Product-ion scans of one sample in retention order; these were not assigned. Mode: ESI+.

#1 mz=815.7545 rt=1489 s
(184.114; 100);
(86.066; 26);
(502.294; 15);
(756.495; 12);
(338.038; 10);
(214.246; 10);
(494.408; 7);
(73.982; 7);
(312.087; 6);
(185.995; 6);
(478.694; 6);
(184.929; 5);
(415.360; 5);
(204.016; 5);
(531.416; 4);
(217.086; 4);
(632.554; 4);
(125.008; 4);
(463.164; 4);
(474.814; 4)

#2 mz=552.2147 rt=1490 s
(384.717; 100);
(426.839; 53);
(240.127; 44);
(241.082; 42);
(223.036; 38);
(356.851; 35);
(226.911; 35);
(221.123; 33);
(372.008; 27);
(356.338; 25);
(221.873; 24);
(468.982; 23);
(300.876; 20);
(239.239; 20);
(224.845; 19);
(226.005; 19);
(148.996; 19);
(224.052; 19);
(298.004; 18);
(167.023; 17);
(371.190; 16);
(242.020; 15);
(225.248; 14);
(238.849; 14);
(91.016; 14);
(497.315; 14);
(295.213; 13);
(286.029; 11);
(511.050; 11);
(298.987; 11);
(227.891; 11);
(167.859; 11);
(222.240; 10);
(299.293; 10);
(494.097; 9);
(355.915; 8)

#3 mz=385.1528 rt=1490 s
(226.950; 100);
(224.988; 95);
(240.987; 47);
(301.127; 36);
(149.051; 35);
(226.045; 30);
(298.021; 28);
(297.096; 28);
(72.944; 26);
(239.279; 26);
(299.111; 26);
(221.963; 23);
(331.150; 21);
(90.985; 20);
(246.066; 20);
(221.068; 19);
(238.935; 17);
(223.170; 15);
(222.808; 14);
(151.036; 13);
(73.979; 12);
(168.860; 10);
(369.264; 10);
(300.197; 10);
(167.000; 10);
(56.960; 10);
(228.926; 9);
(218.083; 9);
(239.867; 9);
(75.101; 8);
(295.084; 7);
(177.194; 7);
(244.806; 7);
(328.015; 7);
(98.965; 7);
(299.694; 6)

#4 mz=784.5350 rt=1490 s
(184.131; 100);
(185.010; 45);
(186.001; 32);
(187.036; 4)

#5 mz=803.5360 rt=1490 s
(621.512; 100);
(745.544; 29);
(184.098; 27);
(146.910; 25);
(86.035; 16);
(599.577; 11);
(313.253; 7)

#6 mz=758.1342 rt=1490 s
(183.921; 100)

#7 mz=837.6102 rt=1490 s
(184.042; 100);
(185.066; 46);
(186.082; 26);
(86.098; 12);
(124.996; 5)

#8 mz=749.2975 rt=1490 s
(733.236; 100);
(184.125; 21);
(286.303; 15);
(626.545; 7);
(102.137; 6);
(185.036; 6);
(146.885; 4)

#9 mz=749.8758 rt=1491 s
(568.551; 100);
(692.580; 58);
(184.050; 18);
(146.919; 6);
(312.320; 6);
(568.972; 6);
(569.322; 6);
(184.962; 5)

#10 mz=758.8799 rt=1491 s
(185.082; 100);
(184.054; 87);
(185.894; 54)

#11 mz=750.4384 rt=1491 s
(568.573; 100);
(692.446; 27);
(734.217; 27);
(184.055; 18);
(692.758; 16);
(86.109; 12);
(146.952; 8);
(287.224; 8);
(288.319; 5);
(695.465; 4)

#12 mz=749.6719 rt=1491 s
(184.035; 100);
(146.968; 20);
(733.113; 19);
(185.084; 18);
(311.280; 18);
(733.512; 17);
(287.273; 14);
(626.510; 13);
(186.136; 11);
(609.616; 11);
(103.143; 8);
(286.171; 6);
(107.090; 5);
(360.215; 5);
(81.090; 5);
(389.329; 5);
(390.133; 5);
(361.365; 4);
(624.588; 4);
(78.952; 4)

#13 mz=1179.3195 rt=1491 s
(184.086; 100);
(502.291; 80);
(86.054; 65);
(504.236; 38);
(503.557; 31);
(521.332; 29);
(479.299; 28);
(478.330; 26);
(503.179; 26);
(125.123; 22);
(497.012; 20);
(531.279; 20);
(505.311; 17);
(419.276; 17);
(601.675; 16);
(523.251; 15);
(379.050; 15);
(228.190; 14);
(801.206; 14);
(256.971; 13);
(162.923; 12);
(109.040; 12);
(793.276; 12);
(999.654; 12);
(443.431; 12);
(479.685; 11);
(363.691; 11);
(1049.602; 11);
(742.383; 11);
(796.731; 10);
(126.025; 10);
(576.614; 10);
(446.283; 10);
(683.263; 9);
(679.890; 9);
(816.476; 8)

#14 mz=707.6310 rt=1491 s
(118.981; 100);
(184.081; 79);
(148.966; 57);
(86.093; 35);
(185.006; 26);
(327.123; 23);
(499.463; 22);
(185.904; 21);
(147.099; 19);
(133.039; 18);
(67.089; 17);
(386.265; 17);
(531.372; 16);
(89.091; 15);
(71.983; 14);
(648.720; 14);
(102.108; 13);
(283.294; 12);
(666.832; 12);
(691.642; 11);
(661.669; 10);
(471.115; 10);
(459.380; 9);
(485.281; 9);
(327.924; 9);
(163.040; 8);
(87.092; 8);
(313.282; 8);
(71.009; 8);
(125.923; 8);
(325.100; 8);
(201.936; 7);
(539.466; 7);
(129.084; 7);
(420.925; 7);
(497.307; 7)

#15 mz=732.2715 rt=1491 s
(184.091; 100);
(286.285; 26)

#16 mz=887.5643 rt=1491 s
(502.321; 100);
(504.350; 54);
(286.976; 32);
(841.530; 31);
(283.017; 30);
(627.568; 25);
(104.077; 23);
(341.211; 22);
(184.072; 20);
(605.445; 19);
(503.178; 19);
(242.893; 19);
(260.081; 18);
(285.929; 17);
(505.495; 15);
(443.168; 13);
(284.014; 12);
(782.420; 11);
(523.267; 11);
(503.504; 10);
(162.965; 10);
(241.802; 9);
(601.564; 9);
(607.417; 9);
(81.081; 8);
(561.304; 8);
(340.147; 8);
(549.160; 8);
(242.181; 7);
(184.797; 7);
(445.206; 7);
(343.184; 7);
(284.937; 6);
(223.066; 6);
(444.251; 5);
(269.226; 5)

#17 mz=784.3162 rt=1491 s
(522.417; 100);
(502.404; 53);
(504.416; 51);
(601.632; 49);
(97.987; 41);
(105.041; 35);
(126.066; 33);
(95.882; 25);
(520.401; 21);
(186.004; 14);
(339.325; 10);
(443.309; 7);
(445.376; 6);
(71.941; 6);
(101.011; 4)

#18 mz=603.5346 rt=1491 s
(95.123; 100);
(81.055; 81);
(109.109; 52);
(67.041; 51);
(71.058; 36);
(96.079; 35);
(123.069; 34);
(97.045; 34);
(83.046; 31);
(68.972; 28);
(85.072; 27);
(82.088; 25);
(110.106; 25);
(111.106; 23);
(264.244; 21);
(124.143; 19);
(121.106; 17);
(93.089; 15);
(67.998; 15);
(137.079; 13);
(79.063; 13);
(72.059; 12);
(86.097; 12);
(263.156; 11);
(135.137; 11);
(107.108; 11);
(163.082; 11);
(268.210; 11);
(132.954; 10);
(138.087; 9);
(147.122; 9);
(161.063; 9);
(267.142; 9);
(175.042; 9);
(153.087; 8);
(265.198; 8)

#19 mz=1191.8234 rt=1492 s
(502.369; 100);
(184.053; 57);
(86.023; 39);
(504.516; 16);
(198.013; 16);
(104.144; 16);
(504.147; 15);
(443.253; 13);
(478.223; 12);
(601.529; 11);
(841.605; 10);
(521.185; 9);
(497.291; 9);
(502.890; 8);
(523.463; 7);
(125.111; 7);
(338.010; 7);
(121.072; 6);
(503.363; 6);
(180.995; 5);
(163.005; 5);
(445.317; 4);
(364.171; 4)

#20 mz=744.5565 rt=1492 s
(183.988; 100);
(621.553; 27);
(185.121; 17);
(146.954; 7);
(86.071; 5)

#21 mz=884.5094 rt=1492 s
(184.137; 100);
(267.761; 66);
(283.998; 58);
(268.113; 52);
(86.041; 48);
(104.129; 41);
(504.364; 30);
(601.409; 23);
(502.542; 23);
(506.400; 21);
(516.206; 18);
(95.036; 18);
(514.174; 17);
(282.945; 14);
(363.051; 14);
(601.771; 13);
(309.960; 12);
(345.247; 11);
(286.131; 11);
(503.287; 10);
(80.965; 9);
(332.980; 8);
(789.495; 8);
(481.190; 8);
(573.203; 8);
(309.285; 8);
(522.406; 8);
(102.053; 7);
(510.267; 7);
(512.284; 7);
(670.394; 7);
(607.568; 7);
(588.352; 7);
(217.052; 7);
(308.039; 7);
(331.215; 6)

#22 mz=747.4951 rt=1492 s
(184.007; 100);
(624.627; 56);
(146.934; 34);
(602.575; 16);
(102.127; 14);
(184.964; 5);
(361.214; 5)

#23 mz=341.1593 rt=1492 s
(99.005; 100);
(91.043; 81);
(72.964; 76);
(324.998; 28);
(54.891; 16);
(56.981; 11);
(81.074; 5);
(83.000; 5);
(285.189; 4);
(95.032; 4)

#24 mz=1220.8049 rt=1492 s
(502.293; 100);
(478.412; 67);
(601.510; 50);
(806.594; 42);
(146.899; 35);
(504.592; 34);
(479.565; 31);
(623.929; 28);
(623.476; 26);
(747.610; 26);
(595.130; 25);
(597.719; 25);
(443.509; 21);
(885.188; 20);
(597.353; 20);
(184.000; 19);
(460.852; 18);
(393.755; 17);
(381.051; 17);
(545.718; 16);
(445.042; 16);
(798.604; 15);
(308.153; 14);
(752.317; 13);
(210.960; 13);
(487.780; 12);
(625.545; 11);
(668.311; 11);
(147.947; 11);
(503.700; 11);
(573.352; 11);
(700.090; 11);
(926.937; 11);
(660.787; 10);
(575.533; 10);
(103.992; 10)

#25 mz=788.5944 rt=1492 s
(184.162; 100);
(185.086; 50);
(186.045; 49);
(187.042; 11);
(86.089; 6)

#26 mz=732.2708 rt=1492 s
(184.133; 100);
(287.304; 20);
(185.040; 17);
(286.303; 12);
(86.096; 4)

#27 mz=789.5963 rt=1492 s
(184.103; 100);
(186.097; 70);
(185.092; 57);
(187.120; 26);
(188.097; 5)

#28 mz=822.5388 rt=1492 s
(184.055; 100);
(185.021; 34);
(764.528; 19);
(185.999; 15);
(162.906; 14);
(86.033; 12);
(640.488; 6)

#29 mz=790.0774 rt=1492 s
(184.033; 100);
(185.079; 16);
(732.306; 13);
(650.666; 8);
(650.066; 6);
(478.302; 6);
(83.042; 6);
(412.253; 4);
(71.028; 4)

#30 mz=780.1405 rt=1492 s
(597.559; 100);
(146.954; 48);
(184.073; 47);
(721.569; 41);
(575.585; 31);
(465.206; 4)

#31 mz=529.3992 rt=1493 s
(184.046; 100);
(104.108; 72);
(511.406; 17);
(86.062; 5)

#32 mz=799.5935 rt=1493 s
(184.035; 100);
(198.169; 33);
(185.108; 24);
(502.376; 23);
(478.346; 14);
(186.033; 14);
(504.246; 9);
(522.344; 7);
(496.285; 4)

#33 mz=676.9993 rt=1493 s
(553.013; 100);
(510.939; 74);
(384.796; 46);
(469.221; 40);
(525.811; 39);
(468.739; 38);
(426.745; 27);
(441.900; 25);
(356.731; 24);
(427.061; 24);
(399.799; 24);
(585.002; 17);
(400.816; 16);
(442.739; 12);
(483.819; 9);
(484.372; 7);
(372.680; 7);
(385.339; 5);
(485.996; 5);
(399.117; 5);
(552.475; 5);
(616.935; 5);
(468.199; 4);
(441.532; 4);
(383.818; 4)

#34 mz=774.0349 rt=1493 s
(514.804; 100);
(510.841; 95);
(426.737; 85);
(468.904; 71);
(578.891; 58);
(511.303; 51);
(184.080; 49);
(716.117; 47);
(543.200; 42);
(427.067; 38);
(605.971; 37);
(356.839; 35);
(384.847; 32);
(399.707; 26);
(591.774; 25);
(592.115; 23);
(355.044; 22);
(225.022; 22);
(400.706; 22);
(223.184; 21);
(399.102; 20);
(526.703; 20);
(523.630; 19);
(441.517; 18);
(542.787; 18);
(148.961; 17);
(515.853; 17);
(371.213; 17);
(298.754; 16);
(227.050; 16);
(563.812; 16);
(510.441; 15);
(715.767; 14);
(553.078; 14);
(300.829; 12);
(467.961; 12)

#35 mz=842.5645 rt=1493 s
(184.057; 100);
(659.599; 46);
(783.613; 16);
(146.975; 10);
(502.337; 9);
(796.548; 6);
(586.401; 6);
(478.484; 6);
(267.843; 4);
(268.202; 4)

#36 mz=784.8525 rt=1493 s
(89.120; 100);
(86.943; 96);
(522.414; 91);
(182.843; 52);
(502.388; 47);
(504.391; 45);
(601.542; 44);
(127.904; 33);
(104.954; 32);
(99.040; 32);
(107.034; 30);
(105.998; 26);
(95.980; 23);
(185.990; 18);
(520.377; 15);
(101.099; 8);
(91.872; 6);
(339.148; 5);
(119.051; 5);
(445.249; 4);
(443.300; 4)

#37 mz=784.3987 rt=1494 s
(522.441; 100);
(182.920; 95);
(99.009; 68);
(99.955; 59);
(98.129; 55);
(502.396; 46);
(504.377; 45);
(601.597; 44);
(127.896; 37);
(104.956; 29);
(106.857; 29);
(95.973; 27);
(520.391; 16);
(185.954; 15);
(105.955; 14);
(339.315; 6);
(443.349; 5);
(445.308; 4)

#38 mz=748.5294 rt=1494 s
(184.006; 100);
(624.558; 31);
(146.969; 21);
(602.558; 12);
(185.039; 6);
(361.342; 4)

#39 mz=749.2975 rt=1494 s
(568.556; 100);
(184.058; 67);
(734.369; 65);
(692.592; 58);
(86.085; 12);
(287.202; 10);
(147.063; 7)

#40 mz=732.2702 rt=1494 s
(184.140; 100);
(185.030; 30);
(288.282; 11);
(186.045; 11);
(287.251; 10)

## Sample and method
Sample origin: Homo sapiens
Acquired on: Orbitrap Eclipse
Material: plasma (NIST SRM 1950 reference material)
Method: MS/MS in quadrupole linear ion trap
Dataset: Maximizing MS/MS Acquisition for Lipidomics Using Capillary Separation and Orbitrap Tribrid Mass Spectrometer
